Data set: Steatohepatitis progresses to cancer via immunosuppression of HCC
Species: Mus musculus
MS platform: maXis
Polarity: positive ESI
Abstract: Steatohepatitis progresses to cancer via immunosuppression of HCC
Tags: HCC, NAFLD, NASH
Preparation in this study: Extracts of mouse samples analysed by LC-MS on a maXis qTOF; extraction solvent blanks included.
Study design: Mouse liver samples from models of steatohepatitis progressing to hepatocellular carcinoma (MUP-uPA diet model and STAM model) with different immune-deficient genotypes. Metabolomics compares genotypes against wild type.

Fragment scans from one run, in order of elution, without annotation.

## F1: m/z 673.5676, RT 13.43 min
- 673.5647   100
- 671.5250   15
- 670.5071   9
- 670.5853   3
- 671.5878   2
- 263.2391   2
- 669.5095   2
- 232.1339   2
- 552.1683   2
- 363.2595   1
- 182.9193   1
- 202.1160   1
- 291.2514   1
- 230.2027   1
- 391.2301   1
- 589.4955   1
- 605.4070   1
- 670.4015   1

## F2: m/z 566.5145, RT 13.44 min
- 566.5164   100
- 548.5042   59
- 564.5366   38
- 549.5036   35
- 253.2166   22
- 564.4427   22
- 278.2830   16
- 296.2962   16
- 563.5504   13
- 282.2802   11
- 550.5291   9
- 266.2864   9
- 563.4460   9
- 310.3086   9
- 300.2906   8
- 265.2733   8
- 270.2419   8
- 530.4852   7

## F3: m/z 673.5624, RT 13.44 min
- 673.5647   100
- 671.5226   14
- 670.5000   12
- 604.5296   5
- 347.2611   3
- 670.5848   3
- 659.4877   3
- 670.4205   2
- 216.1331   2
- 669.4972   2
- 282.2686   2
- 183.1198   2
- 220.0799   2
- 296.3437   2
- 654.6826   2
- 199.1489   2
- 307.2781   2
- 669.4544   2

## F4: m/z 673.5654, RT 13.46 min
- 673.5659   100
- 670.5146   12
- 671.5161   10
- 546.4743   3
- 604.5233   3
- 669.5536   3
- 670.4576   2
- 617.0939   2
- 257.2191   2
- 671.5963   2
- 419.0685   2
- 147.1156   1
- 283.2821   1
- 394.2035   1
- 538.4627   1
- 598.4989   1
- 629.4607   1
- 453.3420   1

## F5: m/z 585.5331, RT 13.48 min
- 585.5345   100
- 582.5479   20
- 583.5449   13
- 282.2776   8
- 564.5320   5
- 565.5319   5
- 300.2912   4
- 583.4697   3
- 264.2665   3
- 574.4299   3
- 294.1133   3
- 392.2260   3
- 364.1960   2
- 308.1316   2
- 420.2550   2
- 280.0937   2
- 318.3073   2
- 570.5230   2

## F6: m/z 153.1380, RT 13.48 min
- 153.1362   100
- 110.0703   7
- 113.1093   7
- 96.0794   6

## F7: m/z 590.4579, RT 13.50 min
- 590.4565   100
- 587.5500   60
- 588.5475   23
- 308.1277   14
- 574.4276   12
- 378.2045   10
- 576.4426   10
- 295.1177   7
- 588.4415   7
- 294.1109   6
- 350.1749   6
- 575.4277   6
- 309.1331   5
- 587.4232   5
- 462.3042   4
- 392.2258   4
- 264.2656   4
- 477.3247   4

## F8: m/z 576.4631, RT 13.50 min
- 576.4619   100
- 573.5333   39
- 574.5295   21
- 573.4745   4
- 573.3915   3
- 574.3980   3
- 574.4330   3
- 264.2758   2
- 556.5099   2
- 544.3574   2
- 466.7913   2
- 555.5374   2
- 427.3394   2
- 186.1387   2
- 187.0818   2
- 197.1822   2
- 129.0533   1
- 417.3575   1

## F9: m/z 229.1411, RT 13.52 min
- 229.1411   100
- 189.0759   10
- 153.0465   8
- 204.0671   8
- 165.9677   8
- 184.0893   8
- 151.9843   7
- 204.1023   7
- 107.0601   6
- 184.8808   6
- 155.1013   4

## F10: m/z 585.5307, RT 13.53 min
- 585.5328   100
- 582.5466   33
- 583.5526   19
- 282.2801   9
- 264.2687   9
- 300.2910   8
- 582.3653   8
- 294.1103   8
- 308.1301   7
- 564.5394   7
- 583.4777   6
- 582.4503   5
- 582.4954   4
- 570.5420   4
- 378.2051   3
- 265.2489   3
- 420.2603   3
- 198.2205   3

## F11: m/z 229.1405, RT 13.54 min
- 229.1407   100
- 204.1023   34
- 146.0997   17
- 163.9618   15
- 188.9784   12
- 148.0893   12
- 174.0902   11
- 211.1220   11
- 157.1571   9
- 204.9822   8
- 176.1053   7
- 115.0553   7
- 149.0674   6
- 160.0751   6
- 158.0947   5
- 169.0934   5
- 145.9556   4

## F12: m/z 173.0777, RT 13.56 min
- 173.0781   100
- 100.0742   12
- 151.9393   11
- 133.9374   10
- 131.0761   8
- 129.0534   7
- 160.9677   7

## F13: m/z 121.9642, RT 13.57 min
- 121.9649   100
- 105.0614   1

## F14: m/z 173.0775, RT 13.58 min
- 173.0771   100
- 113.0400   6
- 162.0122   4

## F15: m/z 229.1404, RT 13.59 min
- 229.1408   100
- 175.1044   14
- 145.9613   12
- 189.1102   10
- 105.9417   9
- 181.9716   9
- 204.1019   9
- 120.9745   8
- 204.9905   8
- 163.9675   6
- 184.8819   5

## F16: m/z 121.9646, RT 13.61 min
- 121.9640   100
- 83.0573   3
- 103.9545   2

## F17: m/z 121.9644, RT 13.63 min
- 121.9643   100
- 80.9299   2
- 103.9510   1

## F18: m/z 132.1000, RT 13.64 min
- 121.9643   100
- 132.0994   20
- 86.0916   20
- 123.9644   11
- 111.0148   5
- 88.0020   5
- 116.9682   4

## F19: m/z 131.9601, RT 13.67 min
- 121.9646   100
- 131.9618   14
- 123.9671   12
- 86.0937   9
- 97.0072   5
- 111.0196   5
- 122.9678   4

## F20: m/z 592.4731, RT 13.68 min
- 592.4739   100
- 576.4423   15
- 590.4634   12
- 548.4114   9
- 577.4497   5
- 202.1227   5
- 549.4131   4
- 563.4316   4
- 188.1046   3
- 562.4194   3
- 203.1237   3
- 532.4117   2
- 578.4565   2
- 530.4006   2
- 564.4384   2
- 550.4138   2
- 187.0957   2
- 214.0878   2

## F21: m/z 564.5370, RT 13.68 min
- 564.5374   100
- 282.2802   40
- 546.5164   14
- 562.4301   14
- 300.2871   13
- 548.4073   11
- 301.2887   10
- 284.2930   10
- 310.3103   10
- 281.2911   9
- 280.2615   9
- 561.4354   8
- 283.2820   7
- 561.4194   7
- 549.4133   7
- 561.3016   7
- 544.5189   7
- 311.3155   6

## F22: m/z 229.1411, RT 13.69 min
- 229.1421   100
- 182.8954   8
- 189.1086   8
- 204.1016   7
- 204.9806   7
- 119.9697   7
- 129.9673   6
- 131.0611   6
- 186.9771   6
- 183.9744   5

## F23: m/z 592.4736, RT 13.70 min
- 592.4753   100
- 590.4713   15
- 576.4415   14
- 202.1224   9
- 577.4462   6
- 548.4122   4
- 589.5655   3
- 549.4197   3
- 564.4424   3
- 532.4135   2
- 563.4375   2
- 188.1072   2
- 578.4460   2
- 575.4379   2
- 186.0884   2
- 590.3918   2
- 174.0896   1
- 217.1416   1

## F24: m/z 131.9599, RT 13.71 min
- 121.9655   100
- 86.0946   20
- 131.9602   15
- 115.9644   6
- 126.9669   5
- 123.9608   4

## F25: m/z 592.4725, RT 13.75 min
- 592.4743   100
- 590.4753   34
- 576.4416   27
- 577.4438   8
- 548.4103   8
- 202.1232   6
- 578.4442   3
- 549.4131   3
- 589.4550   3
- 217.1467   3
- 536.4086   3
- 532.4138   2
- 188.1050   2
- 590.5429   2
- 310.3111   2
- 308.1262   1
- 378.2074   1
- 589.4037   1

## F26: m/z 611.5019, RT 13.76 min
- 611.5023   100
- 608.4223   34
- 609.4216   18
- 263.1626   13
- 609.4949   12
- 370.2338   11
- 608.5280   5
- 609.3468   5
- 511.4013   4
- 264.2677   4
- 131.0862   3
- 299.2792   3
- 609.3188   3
- 548.5059   3
- 145.0994   3
- 609.2691   3
- 166.1297   3
- 475.4068   3

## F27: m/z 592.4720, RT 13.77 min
- 592.4706   100
- 590.4749   49
- 576.4422   21
- 577.4426   10
- 202.1237   8
- 548.4080   5
- 589.4501   3
- 188.1070   3
- 589.5176   3
- 574.4236   2
- 549.4126   2
- 589.5668   2
- 174.0895   2
- 565.4468   2
- 564.4445   2
- 217.1459   2
- 578.4475   2
- 563.4404   2

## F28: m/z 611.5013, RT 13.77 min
- 611.5003   100
- 608.4209   66
- 609.4205   46
- 263.1580   14
- 608.5239   9
- 609.3690   8
- 204.1004   7
- 511.4129   6
- 519.4518   5
- 370.2318   5
- 471.3864   4
- 608.0728   4
- 544.5076   4
- 240.2106   3
- 413.3813   3
- 526.3329   3
- 291.2177   3
- 527.2494   3

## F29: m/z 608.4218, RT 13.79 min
- 608.4193   100
- 370.2317   11
- 606.5336   9
- 606.4433   6
- 263.1667   6
- 471.3781   6
- 587.4957   6
- 606.4724   5
- 605.5532   5
- 605.4739   5
- 309.2750   4
- 511.4198   4
- 281.2415   4
- 263.2369   4
- 299.2619   4
- 563.4384   3
- 245.2230   3
- 603.9974   3

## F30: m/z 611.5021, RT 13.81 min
- 611.5019   100
- 608.4234   69
- 609.4213   38
- 609.4849   19
- 370.2319   9
- 608.5046   7
- 263.1663   6
- 609.3378   6
- 471.3802   5
- 511.4110   5
- 609.5628   4
- 330.2505   3
- 251.2479   3
- 261.2160   3
- 331.2652   3
- 195.1469   2
- 281.2389   2
- 231.0958   2

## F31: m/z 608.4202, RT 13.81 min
- 608.4219   100
- 606.4528   8
- 606.5325   6
- 123.1184   5
- 263.2321   5
- 263.1618   5
- 605.3723   5
- 370.2322   4
- 596.4182   4
- 605.4791   4
- 260.2244   4
- 277.1271   4
- 547.5672   4
- 605.4272   4
- 296.2611   3
- 325.2098   3
- 342.3577   3
- 109.0938   3

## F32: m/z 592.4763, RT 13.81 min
- 590.4742   100
- 592.4753   96
- 576.4436   44
- 202.1224   16
- 577.4417   15
- 548.4136   10
- 310.3086   6
- 589.4349   6
- 589.3843   6
- 589.5571   6
- 308.1249   6
- 562.4248   6
- 189.1130   5
- 589.4842   5
- 203.1238   5
- 532.4374   4
- 589.5091   4
- 537.4427   4

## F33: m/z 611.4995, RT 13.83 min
- 611.5000   100
- 608.4204   55
- 609.4185   32
- 609.4771   15
- 609.3392   8
- 370.2329   7
- 471.3821   6
- 608.4985   5
- 204.1035   5
- 608.5499   4
- 581.9796   4
- 472.3765   3
- 263.1667   3
- 336.1541   3
- 608.9044   3
- 468.3487   3
- 580.4791   3
- 173.1273   3

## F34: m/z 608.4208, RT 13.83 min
- 608.4207   100
- 605.4523   14
- 606.5299   13
- 525.3035   10
- 309.2809   9
- 606.4554   8
- 204.1036   7
- 331.1546   6
- 263.2320   6
- 471.3718   5
- 605.3975   5
- 207.2067   4
- 135.1155   4
- 163.1494   4
- 325.2150   4
- 197.0848   4
- 449.4113   4
- 591.4472   4

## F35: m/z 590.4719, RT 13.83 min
- 590.4661   100
- 576.4378   65
- 587.5469   48
- 588.5461   29
- 548.4069   21
- 577.4399   20
- 294.1114   14
- 587.4912   10
- 350.1763   9
- 202.1262   9
- 578.4486   6
- 531.3820   6
- 188.1068   6
- 217.1422   6
- 308.1323   6
- 203.1293   6
- 475.3170   6
- 587.4165   5

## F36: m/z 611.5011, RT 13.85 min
- 611.4988   100
- 608.4220   48
- 609.4814   14
- 609.4230   14
- 370.2329   5
- 133.1012   4
- 121.0995   4
- 471.3735   4
- 526.2904   4
- 608.5609   4
- 223.1348   3
- 89.0582   3
- 356.1998   3
- 609.3732   3
- 609.6205   3
- 330.2406   3
- 608.5060   3
- 331.3195   2

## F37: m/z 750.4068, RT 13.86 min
- 709.3821   100
- 710.3861   47
- 711.3854   43
- 712.3826   13
- 693.3480   12
- 695.3397   5
- 694.3589   4
- 750.4113   4
- 713.3872   3
- 331.1459   3
- 696.3555   3
- 710.3155   3
- 631.4361   2
- 333.0694   2
- 521.2147   2
- 387.2117   2
- 677.3204   2
- 679.4944   2

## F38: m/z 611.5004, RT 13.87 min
- 611.5005   100
- 608.4217   15
- 609.4232   11
- 609.4858   9
- 471.3883   6
- 263.1721   5
- 223.1295   4
- 608.5648   3
- 511.4129   3
- 123.1159   3
- 608.6357   3
- 83.0862   2
- 609.3594   2
- 97.0952   2
- 468.3485   2
- 286.2125   2
- 322.8595   2
- 509.3250   2

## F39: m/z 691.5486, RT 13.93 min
- 691.5471   100
- 560.5023   4
- 688.5408   4
- 689.5872   3
- 688.5950   2
- 415.2863   2
- 561.4834   2
- 299.2622   2
- 361.2719   2
- 677.5371   2
- 688.4612   2
- 627.4996   2
- 468.9919   2
- 473.1921   2
- 416.2834   2
- 353.2609   2
- 369.2957   2
- 689.4144   2

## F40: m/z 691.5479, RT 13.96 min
- 691.5479   100
- 688.5577   5
- 688.5212   4
- 560.4899   2
- 353.2635   2
- 648.1180   2
- 101.0677   2
- 627.4963   2
- 689.4685   2
- 331.2858   2
- 415.2820   2
- 435.2774   2
- 672.5977   2
- 269.8947   2
- 689.5904   2
- 689.5337   2
- 336.9696   1
- 648.7637   1

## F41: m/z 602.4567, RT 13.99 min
- 602.4593   100
- 599.5417   22
- 293.1417   14
- 600.4960   12
- 323.1519   11
- 600.5477   10
- 322.1433   8
- 321.1353   7
- 587.4321   7
- 544.3837   7
- 276.1380   6
- 309.1354   6
- 599.4234   5
- 306.1432   5
- 599.4695   5
- 502.3322   4
- 348.1646   4
- 349.1938   4

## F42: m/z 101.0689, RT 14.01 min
- 101.0684   100
- 98.0069   7

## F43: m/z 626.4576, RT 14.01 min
- 626.4570   100
- 202.1219   16
- 366.2110   13
- 349.1805   8
- 338.1763   8
- 406.2336   8
- 623.4643   6
- 624.5367   6
- 350.1652   6
- 322.1436   5
- 345.2429   5
- 367.2090   5
- 306.1476   5
- 310.1476   5
- 610.4233   4
- 623.5308   4
- 561.5178   4
- 474.3028   4

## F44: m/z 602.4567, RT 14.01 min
- 602.4569   100
- 322.1447   16
- 321.1336   12
- 599.5359   10
- 599.4933   6
- 446.2675   6
- 293.1422   5
- 516.3490   5
- 276.1389   5
- 307.1186   5
- 308.1258   5
- 334.1426   4
- 348.1614   4
- 544.3741   4
- 502.3347   4
- 587.4401   4
- 582.4994   4
- 600.5609   4

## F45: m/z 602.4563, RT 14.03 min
- 602.4562   100
- 321.1363   16
- 600.4951   10
- 322.1427   8
- 516.3497   6
- 502.3290   6
- 334.1520   6
- 599.4631   6
- 293.1397   6
- 588.4324   6
- 599.5038   5
- 599.5337   5
- 572.4120   5
- 446.2689   4
- 336.1545   4
- 544.3928   4
- 323.1456   4
- 531.3716   4

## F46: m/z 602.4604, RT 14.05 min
- 602.4597   100
- 322.1448   22
- 600.5005   20
- 582.4959   13
- 321.1280   9
- 293.1438   9
- 338.1796   8
- 599.5445   7
- 433.2644   7
- 516.3475   7
- 587.4293   7
- 544.3876   7
- 391.2167   6
- 474.3102   6
- 323.1515   6
- 325.1803   5
- 335.1480   5
- 599.5026   5

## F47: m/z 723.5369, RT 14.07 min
- 723.5406   100
- 721.5671   20
- 586.4987   9
- 685.4382   9
- 720.5998   8
- 721.4947   7
- 203.0566   6
- 653.5274   5
- 143.0816   4
- 205.1794   4
- 458.3219   4
- 552.3480   4
- 164.9187   4
- 530.1301   4
- 543.4796   4
- 665.4958   4
- 184.0750   4
- 542.5007   4

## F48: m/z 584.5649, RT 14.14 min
- 584.5594   100
- 566.5562   59
- 300.2929   31
- 582.5552   31
- 567.5557   27
- 548.5461   21
- 282.2749   16
- 318.3005   16
- 582.4792   14
- 241.2528   14
- 264.2674   13
- 305.2445   13
- 241.2788   11
- 310.3176   11
- 581.3809   10
- 301.2883   9
- 270.2766   9
- 283.2776   8

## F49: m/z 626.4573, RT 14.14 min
- 347.2546   100
- 345.2394   97
- 338.1787   68
- 610.4346   57
- 624.5392   56
- 218.1573   48
- 323.1472   47
- 562.5222   45
- 623.3896   45
- 319.2263   44
- 346.2291   40
- 349.7681   40
- 351.1844   40
- 334.0915   39
- 474.3004   38
- 624.4893   38
- 307.2636   37
- 333.1412   37

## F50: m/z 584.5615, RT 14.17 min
- 584.5632   100
- 566.5522   28
- 300.2882   13
- 282.2795   13
- 264.2684   12
- 567.5551   11
- 582.5466   9
- 318.2989   5
- 548.5476   5
- 549.5440   5
- 265.2685   4
- 283.2787   3
- 581.3672   3
- 301.2956   2
- 284.3013   2
- 565.5387   2
- 301.2155   2
- 568.5610   2

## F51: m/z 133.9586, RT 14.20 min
- 123.9616   100
- 133.9569   21

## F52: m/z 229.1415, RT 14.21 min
- 229.1419   100
- 163.9619   26
- 212.0989   17
- 148.9774   13
- 211.1263   12
- 149.0667   12
- 184.8848   12
- 188.1183   12
- 150.0795   10
- 188.9729   10
- 142.9932   10
- 153.1427   10
- 145.9517   7
- 128.9602   5

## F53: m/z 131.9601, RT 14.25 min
- 121.9643   100
- 86.0959   12
- 111.0198   11
- 113.0156   6
- 123.9571   5
- 109.0185   5
- 103.9528   3
- 98.1060   2

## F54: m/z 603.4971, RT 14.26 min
- 603.4974   100
- 601.4882   6
- 600.5530   3
- 590.4686   3
- 347.2533   3
- 600.5057   3
- 601.5593   2
- 600.4525   2
- 279.2212   1
- 187.0986   1
- 162.8805   1
- 562.4253   1
- 516.3524   1
- 327.2320   1
- 502.4482   1
- 276.1380   1
- 325.2130   1
- 512.3939   1

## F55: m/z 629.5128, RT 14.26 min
- 629.5130   100
- 627.5021   20
- 562.5283   9
- 626.4738   7
- 626.3949   5
- 347.2558   5
- 547.5228   3
- 563.5182   3
- 123.1163   3
- 616.4587   2
- 370.2252   2
- 626.5770   2
- 139.0718   2
- 334.7850   2
- 319.2426   2
- 201.1251   2
- 564.5151   2
- 273.1804   2

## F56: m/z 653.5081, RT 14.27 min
- 653.5164   100
- 651.5330   9
- 651.4593   8
- 617.4659   6
- 651.5975   6
- 650.5171   6
- 264.2718   5
- 476.3207   5
- 275.1593   5
- 283.1951   5
- 448.1166   5
- 137.0627   5
- 347.2523   5
- 586.5173   5
- 589.5456   4
- 321.2729   4
- 650.4803   4
- 349.2867   3

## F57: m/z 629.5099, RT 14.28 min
- 629.5107   100
- 627.4959   20
- 562.5168   8
- 626.4796   5
- 347.2603   4
- 563.5270   2
- 626.3989   2
- 217.1519   2
- 348.2624   2
- 234.1391   1
- 366.1987   1
- 626.2933   1
- 320.2288   1
- 626.5568   1
- 386.7216   1
- 554.3855   1
- 615.4633   1
- 233.1894   1

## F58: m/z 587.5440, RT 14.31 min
- 587.5468   100
- 584.5584   14
- 585.5469   12
- 576.4364   10
- 566.5552   7
- 584.4933   4
- 284.2902   4
- 109.0977   4
- 539.1978   3
- 301.3066   3
- 162.9994   3
- 300.2852   3
- 328.3157   3
- 450.3222   3
- 174.0915   2
- 202.1188   2
- 264.2753   2
- 308.1334   2

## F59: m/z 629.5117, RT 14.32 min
- 629.5095   100
- 627.4989   8
- 347.2517   6
- 321.2405   4
- 626.4578   4
- 615.4561   4
- 348.2587   2
- 135.1167   2
- 626.5123   2
- 562.5370   2
- 626.5729   2
- 267.2985   1
- 331.2569   1
- 603.9323   1
- 626.6066   1
- 190.1261   1
- 377.2691   1
- 584.0290   1

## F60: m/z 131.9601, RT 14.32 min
- 121.9646   100
- 86.0918   20
- 131.9617   11
- 103.9847   8
- 111.0190   7
- 122.9649   7
- 87.0960   6
- 123.9613   5
